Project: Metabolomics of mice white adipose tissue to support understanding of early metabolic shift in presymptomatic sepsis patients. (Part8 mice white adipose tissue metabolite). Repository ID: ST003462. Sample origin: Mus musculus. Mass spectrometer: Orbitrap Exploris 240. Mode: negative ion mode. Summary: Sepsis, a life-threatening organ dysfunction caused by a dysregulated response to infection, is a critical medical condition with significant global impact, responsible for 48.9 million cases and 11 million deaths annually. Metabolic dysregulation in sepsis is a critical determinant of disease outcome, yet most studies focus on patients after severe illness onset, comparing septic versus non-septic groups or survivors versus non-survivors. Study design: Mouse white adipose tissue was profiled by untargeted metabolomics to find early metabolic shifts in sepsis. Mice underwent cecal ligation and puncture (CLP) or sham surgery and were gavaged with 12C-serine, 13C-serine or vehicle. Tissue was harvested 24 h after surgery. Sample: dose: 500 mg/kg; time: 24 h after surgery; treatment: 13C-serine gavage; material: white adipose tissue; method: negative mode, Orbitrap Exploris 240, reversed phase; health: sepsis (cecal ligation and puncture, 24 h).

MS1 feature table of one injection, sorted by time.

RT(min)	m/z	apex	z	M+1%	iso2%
4.12	187.874	1.2e5	-	-	-
4.12	209.834	9.7e4	-	-	-
4.12	141.912	6.1e4	-	-	-
4.12	158.893	5.0e4	-	-	-
4.12	165.844	4.8e4	-	-	-
4.12	498.785	4.3e4	-	-	-
4.13	205.840	3.2e5	-	-	-
4.13	199.899	1.6e5	-	-	-
4.13	511.793	1.4e5	1	24	-
4.13	219.863	1.3e5	-	-	-
4.13	153.912	1.3e5	-	-	-
4.13	163.847	1.2e5	-	-	-
4.13	465.787	1.1e5	-	-	-
4.13	129.867	1.1e5	-	-	-
4.13	248.904	9.5e4	-	-	-
4.13	189.871	8.2e4	-	-	-
4.13	293.885	7.7e4	-	-	-
4.13	656.715	7.7e4	1	31	-
4.13	252.916	7.3e4	-	-	-
4.13	275.919	6.8e4	-	-	-
4.13	213.873	6.7e4	-	-	-
4.13	265.890	6.0e4	-	-	-
4.13	220.909	5.7e4	-	-	-
4.13	169.907	5.4e4	-	-	-
4.13	352.854	5.2e4	-	-	-
4.13	155.910	4.7e4	-	-	-
4.13	136.902	4.6e4	-	-	-
4.13	242.888	4.5e4	-	-	-
4.15	163.941	2.2e5	-	-	-
4.15	101.941	1.8e5	-	-	-
4.15	123.902	1.7e5	-	-	-
4.15	233.931	1.6e5	-	-	-
4.15	133.907	1.2e5	-	-	-
4.15	223.902	1.1e5	-	-	-
4.15	238.875	1.0e5	-	-	-
4.15	303.914	1.0e5	-	-	-
4.15	91.912	9.6e4	-	-	-
4.15	164.895	5.8e4	-	-	-
4.15	122.894	5.7e4	-	-	-
4.15	161.894	5.3e4	-	-	-
4.16	274.859	9.6e4	1	17	-
4.16	156.895	8.1e4	-	-	-
4.16	190.888	5.8e4	-	-	-
4.17	158.908	7.9e4	-	-	-
4.17	146.931	5.6e4	-	-	-
4.18	143.935	1.6e5	-	-	-
4.18	166.051	1.6e5	-	-	-
4.18	596.882	1.5e5	-	-	-
4.18	266.978	1.2e5	-	-	-
4.18	292.000	7.4e4	-	-	-
4.18	256.948	5.5e4	-	-	-
4.18	416.167	5.4e4	-	-	-
4.18	343.210	5.1e4	-	-	-
4.19	433.948	3.0e5	1	25	7
4.19	445.188	2.9e5	1	17	-
4.19	284.026	2.8e5	1	12	-
4.19	350.070	2.5e5	1	18	33
4.19	358.103	2.3e5	1	13	-
4.19	220.991	2.3e5	-	-	-
4.19	321.015	2.3e5	1	14	-
4.19	370.162	1.2e5	-	-	-
4.19	254.952	1.0e5	-	-	-
4.19	103.920	1.0e5	-	-	-
4.19	392.945	9.7e4	-	-	-
4.19	287.987	9.6e4	-	-	-
4.19	681.971	9.0e4	1	48	-
4.19	377.089	9.0e4	-	-	-
4.19	222.988	8.0e4	-	-	-
4.19	852.299	7.5e4	-	-	-
4.19	387.943	7.3e4	-	-	-
4.19	576.283	6.8e4	-	-	-
4.19	608.122	6.5e4	-	-	-
4.19	373.076	6.0e4	-	-	-
4.19	274.022	5.8e4	-	-	-
4.19	87.925	5.7e4	-	-	-
4.19	317.021	5.5e4	-	-	-
4.19	130.087	5.4e4	-	-	-
4.19	363.107	5.2e4	-	-	-
4.19	431.954	5.0e4	-	-	-
4.19	299.007	5.0e4	-	-	-
4.19	396.076	4.8e4	-	-	-
4.19	464.063	4.8e4	-	-	-
4.19	523.032	4.8e4	-	-	-
4.19	519.038	4.5e4	-	-	-
4.19	319.036	4.5e4	-	-	-
4.20	102.949	3.4e5	-	-	-
4.20	428.086	2.8e5	1	16	-
4.20	273.014	1.4e5	-	-	-
4.20	404.109	1.1e5	-	-	-
4.20	349.868	1.0e5	-	-	-
4.20	403.087	1.0e5	1	20	-
4.20	559.181	9.7e4	1	24	-
4.20	377.151	9.4e4	-	-	-
4.20	421.948	9.1e4	-	-	-
4.20	255.960	9.0e4	-	-	-
4.20	344.006	6.8e4	-	-	-
4.20	89.941	6.8e4	-	-	-
4.20	306.080	6.7e4	-	-	-
4.20	257.957	6.1e4	-	-	-
4.20	219.983	6.0e4	-	-	-
4.20	507.037	5.6e4	-	-	-
4.20	288.995	5.4e4	-	-	-
4.20	229.025	5.4e4	-	-	-
4.20	248.023	5.0e4	-	-	-
4.20	333.976	4.9e4	-	-	-
4.20	538.876	4.6e4	-	-	-
4.20	246.056	4.5e4	-	-	-
4.21	342.997	2.5e5	-	-	-
4.21	219.081	1.5e5	-	-	-
4.21	128.878	1.2e5	-	-	-
4.21	317.998	9.8e4	-	-	-
4.21	307.969	9.3e4	-	-	-
4.21	193.877	4.8e4	-	-	-
4.21	232.028	4.7e4	-	-	-
4.21	303.972	4.5e4	-	-	-
4.21	597.883	4.3e4	-	-	-
4.23	126.881	1.8e5	-	-	-
4.23	389.003	1.3e5	-	-	-
4.23	332.968	8.9e4	-	-	-
4.23	213.918	7.6e4	-	-	-
4.24	136.910	2.0e5	-	-	-
4.24	170.871	1.7e5	-	-	-
4.24	160.893	9.6e4	-	-	-
4.24	159.894	9.1e4	-	-	-
4.24	182.897	8.2e4	-	-	-
4.24	326.830	7.6e4	-	-	-
4.24	138.907	7.4e4	-	-	-
4.24	235.076	5.9e4	-	-	-
4.24	344.866	5.6e4	-	-	-
4.24	343.945	5.1e4	-	-	-
4.24	153.900	4.8e4	-	-	-
4.25	162.893	1.3e5	-	-	-
4.26	217.119	2.6e5	1	12	-
4.27	285.909	4.6e4	-	-	-
4.28	234.956	1.1e5	-	-	-
4.28	274.973	1.0e5	-	-	-
4.28	257.914	9.1e4	-	-	-
4.28	279.954	8.6e4	-	-	-
4.28	248.904	7.8e4	-	-	-
4.28	380.886	6.9e4	-	-	-
4.28	130.051	6.2e4	-	-	-
4.28	264.945	6.0e4	-	-	-
4.29	239.903	1.8e5	-	-	-
4.31	117.019	9.7e4	-	-	-
4.31	323.029	9.2e4	-	-	-
4.31	286.188	7.6e4	-	-	-
4.31	234.928	7.5e4	-	-	-
4.32	229.874	2.0e5	-	-	-
4.32	231.871	7.3e4	-	-	-
4.35	223.902	9.3e4	-	-	-
4.35	293.885	7.7e4	-	-	-
4.35	133.907	7.6e4	-	-	-
4.35	303.914	7.4e4	-	-	-
4.35	656.715	6.0e4	1	32	-
4.35	252.916	5.2e4	-	-	-
4.36	219.845	1.9e5	-	-	-
4.36	163.847	1.5e5	-	-	-
4.36	221.843	1.3e5	-	-	-
4.36	161.850	1.2e5	-	-	-
4.36	219.863	1.2e5	-	-	-
4.36	209.834	1.1e5	-	-	-
4.36	129.867	1.1e5	-	-	-
4.36	238.875	1.0e5	-	-	-
4.36	187.874	8.7e4	-	-	-
4.36	189.871	7.3e4	-	-	-
4.36	213.873	7.2e4	-	-	-
4.36	197.808	7.0e4	-	-	-
4.36	257.819	6.8e4	-	-	-
4.36	255.822	6.2e4	-	-	-
4.36	211.918	6.2e4	-	-	-
4.36	195.811	6.1e4	-	-	-
4.36	226.901	5.7e4	1	24	-
4.36	283.856	5.5e4	-	-	-
4.36	228.846	5.3e4	-	-	-
4.36	265.890	5.2e4	-	-	-
4.36	165.844	4.9e4	-	-	-
4.36	230.843	4.5e4	-	-	-
4.38	320.065	8.5e4	-	-	-
4.38	170.833	6.2e4	-	-	-
4.38	185.845	5.6e4	-	-	-
4.38	265.851	5.5e4	-	-	-
4.38	168.836	4.5e4	-	-	-
4.39	371.006	9.4e4	-	-	-
4.39	93.046	4.5e4	-	-	-
4.40	262.087	1.6e5	-	-	-
4.40	226.083	1.4e5	-	-	-
4.40	272.089	9.2e4	-	-	-
4.40	244.130	6.7e4	-	-	-
4.40	362.042	6.4e4	-	-	-
4.40	352.013	4.7e4	-	-	-
4.40	341.984	4.5e4	-	-	-
4.41	267.099	2.6e5	-	-	-
4.41	305.940	2.0e5	-	-	-
4.41	315.968	1.9e5	-	-	-
4.41	483.928	1.4e5	-	-	-
4.41	307.936	1.1e5	-	-	-
4.41	370.994	9.2e4	-	-	-
4.41	314.960	8.1e4	-	-	-
4.41	425.922	7.6e4	1	18	39
4.41	187.109	6.6e4	-	-	-
4.41	367.000	6.2e4	-	-	-
4.41	334.005	6.0e4	-	-	-
4.41	317.965	5.7e4	-	-	-
4.43	286.188	3.1e5	-	-	-
4.43	336.168	1.1e5	-	-	-
4.43	350.937	5.5e4	-	-	-
4.43	360.965	4.4e4	-	-	-
4.45	572.081	1.4e5	1	22	-
4.45	205.065	1.2e5	-	-	-
4.45	181.037	5.5e4	-	-	-
4.46	134.865	3.1e5	-	-	-
4.46	136.910	1.9e5	-	-	-
4.46	136.863	1.2e5	-	-	-
4.46	123.902	9.5e4	-	-	-
4.46	231.099	6.4e4	-	-	-
4.46	248.887	6.3e4	-	-	-
4.46	210.885	4.4e4	-	-	-
4.47	197.902	2.2e5	-	-	-
4.47	207.837	2.1e5	-	-	-
4.47	229.874	2.0e5	-	-	-
4.47	205.840	1.9e5	-	-	-
4.47	155.874	1.9e5	-	-	-
4.47	219.845	1.8e5	-	-	-
4.47	126.881	1.7e5	-	-	-
4.47	157.872	1.2e5	-	-	-
4.47	128.878	1.2e5	-	-	-
4.47	267.146	1.2e5	-	-	-
4.47	172.868	1.1e5	-	-	-
4.47	221.842	1.1e5	-	-	-
4.47	364.003	1.0e5	-	-	-
4.47	187.861	8.6e4	-	-	-
4.47	161.850	8.5e4	-	-	-
4.47	326.830	8.5e4	-	-	-
4.47	163.847	8.5e4	-	-	-
4.47	183.848	8.0e4	-	-	-
4.47	153.913	7.4e4	-	-	-
4.47	209.834	6.9e4	-	-	-
4.47	211.918	6.5e4	-	-	-
4.47	223.902	6.3e4	-	-	-
4.47	182.897	6.2e4	-	-	-
4.47	255.822	6.2e4	-	-	-
4.47	133.907	5.9e4	-	-	-
4.47	197.890	5.9e4	-	-	-
4.47	187.873	5.8e4	-	-	-
4.47	129.867	5.7e4	-	-	-
4.47	353.974	5.6e4	-	-	-
4.47	197.808	5.6e4	-	-	-
4.47	248.904	5.4e4	-	-	-
4.47	257.819	5.3e4	-	-	-
4.47	153.900	5.2e4	-	-	-
4.47	293.885	4.9e4	-	-	-
4.47	656.715	4.6e4	-	-	-
4.47	148.879	4.4e4	-	-	-
4.47	91.912	4.3e4	-	-	-
4.48	180.900	2.0e5	-	-	-
4.48	170.871	1.6e5	-	-	-
4.48	219.863	9.0e4	-	-	-
4.48	199.899	8.4e4	-	-	-
4.48	231.871	8.1e4	-	-	-
4.48	138.907	6.1e4	-	-	-
4.48	238.858	6.0e4	-	-	-
4.48	303.913	5.0e4	-	-	-
4.49	386.241	1.6e5	-	-	-
4.49	103.040	8.3e4	-	-	-
4.49	445.981	6.9e4	-	-	-
4.50	332.147	1.3e5	-	-	-
4.52	191.020	1.8e5	-	-	-
4.52	67.906	1.5e5	-	-	-
4.52	664.056	1.2e5	-	-	-
4.52	263.023	1.2e5	-	-	-
4.52	188.941	1.2e5	1	14	-
4.52	343.994	1.0e5	1	18	-
4.52	633.128	9.6e4	-	-	-
4.52	360.141	9.2e4	-	-	-
4.52	764.990	7.5e4	-	-	-
4.52	185.947	6.0e4	-	-	-
4.52	175.942	5.7e4	-	-	-
4.52	111.009	4.6e4	-	-	-
4.52	687.046	4.3e4	-	-	-
4.53	215.073	1.6e5	-	-	-
4.53	219.009	1.2e5	-	-	-
4.53	203.973	1.2e5	-	-	-
4.53	259.999	1.1e5	-	-	-
4.53	192.936	6.5e4	-	-	-
4.53	202.965	5.1e4	-	-	-
4.54	229.902	2.5e5	-	-	-
4.54	193.944	1.1e5	-	-	-
4.54	250.911	5.0e4	-	-	-
4.54	260.940	4.9e4	-	-	-
4.54	315.950	4.7e4	-	-	-
4.54	235.938	4.3e4	-	-	-
4.56	276.899	1.2e5	-	-	-
4.56	152.023	1.0e5	-	-	-
4.56	337.960	7.2e4	-	-	-
4.56	123.902	7.1e4	-	-	-
4.56	278.896	6.6e4	-	-	-
4.56	429.247	6.2e4	-	-	-
4.56	364.981	5.6e4	-	-	-
4.56	442.887	4.8e4	-	-	-
4.56	295.949	4.3e4	-	-	-
4.57	313.959	2.4e5	-	-	-
4.57	402.985	1.4e5	-	-	-
4.57	286.928	1.3e5	-	-	-
4.57	303.930	9.8e4	-	-	-
4.57	341.954	7.6e4	-	-	-
4.57	250.951	7.5e4	-	-	-
4.57	396.881	6.2e4	-	-	-
4.57	318.938	5.8e4	-	-	-
4.57	288.120	5.3e4	-	-	-
4.57	150.018	4.8e4	-	-	-
4.58	227.894	3.3e5	-	-	-
4.58	217.866	3.3e5	-	-	-
4.58	137.899	2.5e5	-	-	-
4.58	248.925	2.4e5	-	-	-
4.58	250.922	1.5e5	-	-	-
4.58	207.837	1.2e5	-	-	-
4.58	205.840	1.1e5	-	-	-
4.58	248.904	6.0e4	-	-	-
4.59	258.146	2.8e5	-	-	-
4.59	295.094	2.6e5	-	-	-
4.59	362.051	1.4e5	-	-	-
4.59	308.125	1.0e5	-	-	-
4.61	281.114	2.6e5	-	-	-
4.61	445.943	6.1e4	-	-	-
4.62	102.949	3.3e5	-	-	-
4.62	200.056	2.9e5	-	-	-
4.62	359.031	2.9e5	-	-	-
4.62	403.904	2.4e5	-	-	-
4.62	405.901	2.1e5	1	12	-
4.62	111.020	1.4e5	-	-	-
4.62	407.052	1.4e5	-	-	-
4.62	488.918	1.3e5	-	-	-
4.62	371.921	1.3e5	-	-	-
4.62	302.045	1.3e5	-	-	-
4.62	383.990	1.2e5	-	-	-
4.62	390.933	9.1e4	-	-	-
4.62	332.958	8.6e4	-	-	-
4.62	365.932	8.4e4	-	-	-
4.62	385.989	7.8e4	-	-	-
4.62	375.960	7.4e4	-	-	-
4.62	437.967	6.8e4	-	-	-
4.62	203.082	6.7e4	-	-	-
4.62	455.972	6.1e4	-	-	-
4.62	110.025	5.7e4	-	-	-
4.62	400.962	5.7e4	-	-	-
4.62	487.909	5.1e4	-	-	-
4.62	427.938	5.0e4	-	-	-
4.62	153.031	4.7e4	-	-	-
4.63	336.060	3.0e5	-	-	-
4.63	219.081	2.7e5	-	-	-
4.63	347.109	1.5e5	-	-	-
4.63	359.110	9.9e4	-	-	-
4.63	400.021	7.2e4	-	-	-
4.64	115.040	7.1e4	-	-	-
4.64	276.925	6.5e4	-	-	-
4.64	129.019	5.3e4	-	-	-
4.64	229.039	4.6e4	-	-	-
4.65	429.986	1.3e5	-	-	-
4.65	276.102	1.0e5	-	-	-
4.65	229.902	6.3e4	-	-	-
4.65	428.978	5.1e4	-	-	-
4.65	192.936	5.0e4	-	-	-
4.65	273.926	4.3e4	-	-	-
4.66	227.905	8.6e4	-	-	-
4.67	511.793	1.0e5	-	-	-
4.67	336.168	8.7e4	-	-	-
4.67	465.787	8.3e4	-	-	-
4.68	137.899	3.3e5	-	-	-
4.68	205.840	2.4e5	-	-	-
4.68	197.902	2.3e5	-	-	-
4.68	207.837	2.3e5	-	-	-
4.68	219.845	2.0e5	-	-	-
4.68	221.842	1.3e5	-	-	-
4.68	123.902	9.9e4	-	-	-
4.68	219.863	9.2e4	-	-	-
4.68	161.850	9.0e4	-	-	-
4.68	163.847	8.9e4	-	-	-
4.68	209.834	8.9e4	-	-	-
4.68	238.875	7.7e4	-	-	-
4.68	199.899	7.4e4	-	-	-
4.68	197.808	7.0e4	-	-	-
4.68	223.902	6.8e4	-	-	-
4.68	133.907	6.7e4	-	-	-
4.68	257.819	6.6e4	-	-	-
4.68	248.903	6.5e4	-	-	-
4.68	129.867	6.5e4	-	-	-
4.68	123.878	5.0e4	-	-	-
4.68	213.873	4.9e4	-	-	-
4.68	293.885	4.8e4	-	-	-
4.68	228.846	4.4e4	-	-	-
4.68	275.918	4.4e4	-	-	-
4.68	252.916	4.4e4	-	-	-
4.70	358.963	4.5e4	-	-	-
4.71	332.146	7.6e4	-	-	-
4.71	263.071	7.0e4	-	-	-
4.71	245.060	6.4e4	-	-	-
4.71	368.992	5.3e4	-	-	-
4.71	280.104	4.7e4	-	-	-
4.71	379.021	4.4e4	-	-	-
4.72	464.988	3.0e5	-	-	-
